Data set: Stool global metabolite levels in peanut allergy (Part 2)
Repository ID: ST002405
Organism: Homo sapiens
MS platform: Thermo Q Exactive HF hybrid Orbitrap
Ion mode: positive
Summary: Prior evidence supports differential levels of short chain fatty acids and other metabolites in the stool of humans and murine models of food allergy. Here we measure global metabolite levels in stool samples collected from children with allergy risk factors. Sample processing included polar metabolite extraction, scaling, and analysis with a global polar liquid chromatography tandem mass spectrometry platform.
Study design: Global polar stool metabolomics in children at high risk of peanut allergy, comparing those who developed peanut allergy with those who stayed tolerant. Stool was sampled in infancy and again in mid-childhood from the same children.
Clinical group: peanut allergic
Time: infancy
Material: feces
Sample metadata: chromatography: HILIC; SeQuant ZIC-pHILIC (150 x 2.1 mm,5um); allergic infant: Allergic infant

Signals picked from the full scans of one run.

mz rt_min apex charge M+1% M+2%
586.700 3.82 1.0e6 - - -
391.207 3.82 9.1e5 1 19 -
292.676 3.82 2.5e5 - - -
319.130 3.82 2.4e5 - - -
339.202 3.82 2.3e5 - - -
239.139 3.82 1.6e5 - - -
443.275 3.82 1.5e5 - - -
243.134 3.85 6.7e5 - - -
194.118 3.85 3.8e5 - - -
572.692 3.85 3.1e5 - - -
185.129 3.85 2.9e5 - - -
540.332 3.85 2.7e5 - - -
631.060 3.85 2.6e5 - - -
398.128 3.85 2.5e5 - - -
629.889 3.85 1.6e5 - - -
680.426 3.85 1.4e5 - - -
188.128 3.87 7.9e5 - - -
174.113 3.87 5.4e5 - - -
238.071 3.87 5.4e5 - - -
145.097 3.87 5.2e5 - - -
131.118 3.87 4.5e5 - - -
584.863 3.87 2.8e5 - - -
143.118 3.87 2.6e5 - - -
144.982 3.87 2.2e5 - - -
287.160 3.87 1.7e5 - - -
174.126 3.87 1.4e5 - - -
628.386 3.90 9.6e5 - - -
440.302 3.90 5.8e5 1 34 -
483.968 3.90 5.8e5 - - -
244.097 3.90 5.5e5 - - -
206.085 3.90 2.8e5 - - -
130.050 3.90 2.7e5 - - -
231.171 3.90 2.0e5 - - -
210.076 3.90 1.9e5 - - -
298.177 3.90 1.6e5 - - -
507.310 3.90 1.4e5 - - -
562.848 3.93 2.1e5 - - -
461.270 3.93 1.9e5 - - -
288.156 3.93 1.8e5 - - -
636.145 3.93 1.6e5 - - -
423.276 3.93 1.5e5 - - -
352.140 3.93 1.4e5 - - -
302.174 3.96 9.4e5 - - -
100.094 3.96 8.2e5 - - -
100.058 3.96 7.8e5 - - -
630.727 3.96 4.3e5 - - -
213.091 3.96 3.6e5 - - -
658.156 3.96 2.0e5 - - -
398.125 3.96 1.9e5 - - -
195.113 3.96 1.8e5 - - -
173.169 3.96 1.7e5 - - -
116.071 3.96 1.5e5 - - -
522.318 3.96 1.4e5 - - -
83.061 3.99 1.1e6 - - -
694.926 3.99 1.0e6 2 55 -
586.365 3.99 7.7e5 - - -
101.073 3.99 5.9e5 - - -
616.386 3.99 3.6e5 - - -
132.102 3.99 3.1e5 - - -
290.143 3.99 1.8e5 - - -
606.371 4.01 7.5e5 - - -
151.097 4.01 5.9e5 - - -
358.205 4.01 2.5e5 - - -
231.134 4.01 2.0e5 - - -
507.280 4.01 1.6e5 - - -
99.839 4.04 4.0e5 - - -
100.315 4.04 3.5e5 - - -
489.261 4.04 3.0e5 - - -
159.113 4.04 2.7e5 - - -
100.065 4.04 2.7e5 - - -
152.128 4.04 2.0e5 - - -
353.219 4.04 1.7e5 - - -
167.086 4.04 1.7e5 - - -
182.081 4.04 1.6e5 - - -
100.037 4.04 1.5e5 - - -
690.925 4.04 1.4e5 - - -
168.123 4.07 1.0e6 - - -
498.646 4.07 7.4e5 - - -
100.086 4.07 5.2e5 - - -
131.118 4.07 4.8e5 - - -
587.033 4.07 4.7e5 - - -
914.549 4.07 3.1e5 - - -
871.034 4.07 2.8e5 - - -
674.411 4.07 2.4e5 3 93 -
490.277 4.07 2.2e5 - - -
625.139 4.07 2.1e5 - - -
100.098 4.07 2.0e5 - - -
107.883 4.07 1.8e5 - - -
279.166 4.07 1.6e5 - - -
657.907 4.07 1.5e5 - - -
104.071 4.09 9.6e5 - - -
302.176 4.09 7.7e5 1 31 -
210.112 4.09 4.9e5 - - -
100.066 4.09 4.8e5 - - -
199.194 4.09 4.7e5 - - -
739.446 4.09 4.6e5 - - -
848.517 4.09 4.4e5 - - -
100.040 4.09 4.3e5 - - -
630.392 4.09 4.2e5 1 43 -
256.169 4.09 3.4e5 - - -
